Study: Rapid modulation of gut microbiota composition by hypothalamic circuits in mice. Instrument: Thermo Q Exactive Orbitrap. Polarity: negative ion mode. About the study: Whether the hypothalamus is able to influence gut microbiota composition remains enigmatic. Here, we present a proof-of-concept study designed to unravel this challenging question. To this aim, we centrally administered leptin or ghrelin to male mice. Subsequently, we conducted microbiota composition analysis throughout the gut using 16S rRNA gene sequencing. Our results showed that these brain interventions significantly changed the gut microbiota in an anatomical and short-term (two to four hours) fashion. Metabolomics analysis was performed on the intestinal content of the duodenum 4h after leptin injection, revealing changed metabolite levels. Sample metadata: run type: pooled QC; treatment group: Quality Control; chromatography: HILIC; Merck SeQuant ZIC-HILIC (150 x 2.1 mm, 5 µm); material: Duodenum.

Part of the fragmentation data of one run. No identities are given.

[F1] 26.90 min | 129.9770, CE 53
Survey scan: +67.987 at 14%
- SHORT: 91.9895; 86.7008; 71.1602; 71.2822
- TALL: 61.9883

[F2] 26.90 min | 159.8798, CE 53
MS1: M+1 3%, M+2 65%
- SHORT: 53.0111
- MEDIUM: 91.9919; 93.8712
- TALL: 141.8695; 61.9883; 159.8801

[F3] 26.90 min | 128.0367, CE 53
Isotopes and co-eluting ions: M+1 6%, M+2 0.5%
- MEDIUM: 100.5071; 99.7071; 65.2353; 54.5782
- TALL: 84.9437; 91.9918

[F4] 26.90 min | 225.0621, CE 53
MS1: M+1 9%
- MEDIUM: 79.1989; 162.7676; 93.4369; 125.6085; 74.5530
- TALL: 104.9293; 61.9884; 87.9260

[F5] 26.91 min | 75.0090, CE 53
- MEDIUM: 57.7884
- TALL: 75.0091

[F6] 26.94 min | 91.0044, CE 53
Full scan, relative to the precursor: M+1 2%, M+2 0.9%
- TALL: 66.1377; 55.2097; 66.5463; 53.2631

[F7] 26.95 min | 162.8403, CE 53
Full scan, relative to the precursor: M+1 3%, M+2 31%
- SHORT: 141.8316; 62.9112
- MEDIUM: 61.9884
- TALL: 162.8405

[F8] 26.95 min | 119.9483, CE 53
- SHORT: 91.9898
- TALL: 61.9883

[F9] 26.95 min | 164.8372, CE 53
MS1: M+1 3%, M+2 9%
- SHORT: 61.9886; 133.1646; 108.0101; 69.9093; 62.0633
- TALL: 164.8375

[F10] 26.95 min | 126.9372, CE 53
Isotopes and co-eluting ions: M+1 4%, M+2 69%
- MEDIUM: 91.9903; 98.8597
- TALL: 82.9465

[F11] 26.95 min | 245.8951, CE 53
- TALL: 61.9884

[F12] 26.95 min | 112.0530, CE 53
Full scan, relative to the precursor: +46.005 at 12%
- MEDIUM: 91.9932; 73.9606; 86.7092; 63.1450; 73.8056; 65.5671; 58.7005
- TALL: 112.0530

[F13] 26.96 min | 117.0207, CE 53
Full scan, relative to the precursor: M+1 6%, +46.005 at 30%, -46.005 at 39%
- MEDIUM: 99.9272; 117.0215; 91.9923
- TALL: 73.0298

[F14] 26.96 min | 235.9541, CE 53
- SHORT: 196.0261; 107.0092
- MEDIUM: 91.9890
- TALL: 61.9884

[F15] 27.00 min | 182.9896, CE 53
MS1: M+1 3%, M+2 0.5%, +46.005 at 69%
- MEDIUM: 112.9872
- TALL: 68.9959

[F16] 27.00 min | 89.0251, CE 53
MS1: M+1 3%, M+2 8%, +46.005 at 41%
- SHORT: 75.1522; 68.8377; 85.2135; 51.5905
- TALL: 89.0251

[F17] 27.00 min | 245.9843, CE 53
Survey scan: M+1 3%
- TALL: 61.9884

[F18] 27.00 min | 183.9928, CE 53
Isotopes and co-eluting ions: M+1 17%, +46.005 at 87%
- SHORT: 91.9896; 57.9757; 99.0007
- MEDIUM: 113.9905; 112.9875
- TALL: 68.9959; 69.9993

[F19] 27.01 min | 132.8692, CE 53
- MEDIUM: 71.0143; 112.9877; 91.9897
- TALL: 132.8695; 68.9958

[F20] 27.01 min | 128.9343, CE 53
- MEDIUM: 94.7673; 65.7721; 100.6096; 83.4294; 50.6460; 51.4495; 112.0375; 61.6858
- TALL: 84.9438; 91.9909

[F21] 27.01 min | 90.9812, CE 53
- TALL: 88.6306; 88.6250; 53.3589; 60.1066; 53.7030

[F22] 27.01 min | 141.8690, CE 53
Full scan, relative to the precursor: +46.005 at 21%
- TALL: 91.9924; 56.8389; 133.2462; 53.3606; 85.4544; 124.2774; 103.6031; 71.5272; 51.1475; 51.2856

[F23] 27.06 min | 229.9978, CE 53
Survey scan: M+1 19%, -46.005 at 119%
- SHORT: 91.9930; 183.9928; 52.0221
- MEDIUM: 69.9993; 113.9907; 112.9874
- TALL: 68.9959

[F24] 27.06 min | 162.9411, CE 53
- SHORT: 54.0741
- MEDIUM: 91.9901
- TALL: 61.9884

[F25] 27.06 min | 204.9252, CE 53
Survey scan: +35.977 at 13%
- SHORT: 91.9923; 198.2124; 73.9425
- TALL: 61.9884

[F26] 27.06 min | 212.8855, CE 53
- SHORT: 92.8439; 143.2228; 111.6120; 65.6068; 51.8849
- MEDIUM: 184.9040; 119.5909; 191.3185
- TALL: 120.9005; 61.9884

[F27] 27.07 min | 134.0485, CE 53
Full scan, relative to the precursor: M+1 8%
- MEDIUM: 114.8909
- TALL: 134.0493; 107.0381; 91.9911

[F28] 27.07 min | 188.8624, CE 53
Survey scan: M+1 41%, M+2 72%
- SHORT: 94.0400; 91.9927; 118.8414; 58.9134; 55.0024
- MEDIUM: 142.8701; 160.8807
- TALL: 61.9883

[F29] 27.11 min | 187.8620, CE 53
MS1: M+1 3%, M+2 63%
- SHORT: 187.8623
- TALL: 61.9884; 141.8695; 159.8801

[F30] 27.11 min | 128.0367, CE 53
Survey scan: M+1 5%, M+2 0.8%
- SHORT: 50.2766; 124.1916; 87.0708; 100.5699; 64.6303; 66.3824; 88.4795; 82.1262; 69.7848
- MEDIUM: 91.9912
- TALL: 128.0369

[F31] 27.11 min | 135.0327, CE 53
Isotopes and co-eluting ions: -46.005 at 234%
- SHORT: 56.9440
- MEDIUM: 89.0251; 66.0098; 112.0151; 104.9339
- TALL: 92.0263; 135.0326; 65.0145

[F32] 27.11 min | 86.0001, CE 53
- MEDIUM: 70.0911; 69.9061; 83.0009
- TALL: 86.0003

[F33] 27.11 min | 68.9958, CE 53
- TALL: 54.5893

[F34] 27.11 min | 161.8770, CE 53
- MEDIUM: 67.9608; 61.9884; 68.0547; 84.8762
- TALL: 143.8665; 161.8771; 91.9923

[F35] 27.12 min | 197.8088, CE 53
- SHORT: 74.1082; 67.6443; 168.2543; 83.5924; 80.2656; 60.1363; 54.6775; 79.4793
- MEDIUM: 162.8408
- TALL: 61.9884

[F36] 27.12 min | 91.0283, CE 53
- TALL: 61.3465; 63.7490; 72.7426; 51.7952; 54.4069; 57.3044; 54.1361; 53.4473; 51.6048

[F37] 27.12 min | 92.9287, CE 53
- TALL: 65.0148; 87.4576; 86.6858; 64.3433

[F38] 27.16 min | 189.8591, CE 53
- SHORT: 189.8592
- MEDIUM: 161.8771
- TALL: 61.9883; 143.8665

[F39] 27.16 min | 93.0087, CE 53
- TALL: 93.0104; 65.0147; 54.0069; 65.8818

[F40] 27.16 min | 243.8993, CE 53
- SHORT: 243.8991; 149.0017; 70.8906; 91.9915; 102.8507
- TALL: 61.9884

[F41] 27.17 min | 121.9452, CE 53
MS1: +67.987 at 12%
- SHORT: 91.9925; 117.3770; 79.1624; 89.4764; 112.9055; 76.7252; 78.2903; 61.1968
- TALL: 61.9883

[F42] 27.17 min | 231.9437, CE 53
- SHORT: 138.6403
- MEDIUM: 99.9271
- TALL: 61.9884

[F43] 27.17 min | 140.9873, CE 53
- TALL: 86.6972; 80.6023; 58.4063

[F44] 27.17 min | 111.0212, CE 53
- TALL: 78.9594; 107.7780; 77.5030; 70.9427; 51.9012

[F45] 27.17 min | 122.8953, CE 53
- TALL: 73.9396; 76.3382; 100.4758; 82.9885; 54.4757; 53.3090

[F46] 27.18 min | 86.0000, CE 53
- TALL: 69.0365; 62.3837

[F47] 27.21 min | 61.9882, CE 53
- TALL: 61.9884

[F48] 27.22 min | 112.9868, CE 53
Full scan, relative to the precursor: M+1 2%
- SHORT: 112.9873
- TALL: 68.9960

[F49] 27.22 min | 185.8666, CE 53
- MEDIUM: 157.8848; 57.9757; 143.1238
- TALL: 61.9884; 139.8742

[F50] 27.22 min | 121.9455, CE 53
- SHORT: 94.0314; 116.7360; 63.9929; 52.3896; 78.2364; 70.3652; 55.7492; 53.2606; 67.2214
- TALL: 61.9884

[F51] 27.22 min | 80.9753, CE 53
- TALL: 55.1204; 72.2973; 56.7293; 50.3031; 57.0954

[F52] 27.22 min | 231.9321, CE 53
- SHORT: 146.9678; 91.9913; 107.8998
- MEDIUM: 99.9270
- TALL: 61.9884

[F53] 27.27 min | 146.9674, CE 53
- TALL: 61.9884

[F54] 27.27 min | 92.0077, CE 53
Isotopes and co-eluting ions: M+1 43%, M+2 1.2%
- TALL: 85.0078; 70.4049; 62.8700

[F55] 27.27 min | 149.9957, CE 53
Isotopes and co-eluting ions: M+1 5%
- MEDIUM: 81.9297; 65.0395
- TALL: 149.9953; 91.9929; 91.9878; 106.0063; 105.1240

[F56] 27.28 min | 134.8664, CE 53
- SHORT: 91.9888; 119.9314; 89.1247
- MEDIUM: 65.0146; 66.0099
- TALL: 92.0262; 134.8666

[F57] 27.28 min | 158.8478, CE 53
- MEDIUM: 63.0249
- TALL: 158.8480; 91.9921; 110.1360

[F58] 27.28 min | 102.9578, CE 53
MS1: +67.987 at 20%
- TALL: 52.8361; 61.9882; 60.5850; 85.5838; 81.1658; 52.8265

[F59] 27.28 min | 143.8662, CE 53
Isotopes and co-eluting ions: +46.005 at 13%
- TALL: 91.9898; 82.3804; 73.0437; 56.7457; 115.5493; 60.0711; 54.4209

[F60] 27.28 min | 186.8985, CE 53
- SHORT: 131.3666; 112.3805; 148.2489; 60.2020; 86.8576; 64.9410; 51.6053
- MEDIUM: 122.8958
- TALL: 61.9884

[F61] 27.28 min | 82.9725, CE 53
- TALL: 79.1030; 63.5541; 50.1354; 62.8306; 53.3479; 54.8334

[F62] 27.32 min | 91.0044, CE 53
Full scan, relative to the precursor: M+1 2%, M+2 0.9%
- TALL: 79.2377; 87.1568; 79.1796; 71.7978; 62.2530

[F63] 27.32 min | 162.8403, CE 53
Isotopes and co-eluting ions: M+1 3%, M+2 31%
- SHORT: 100.4868; 58.8334; 68.5102; 57.7864; 51.8456
- TALL: 162.8406; 61.9883
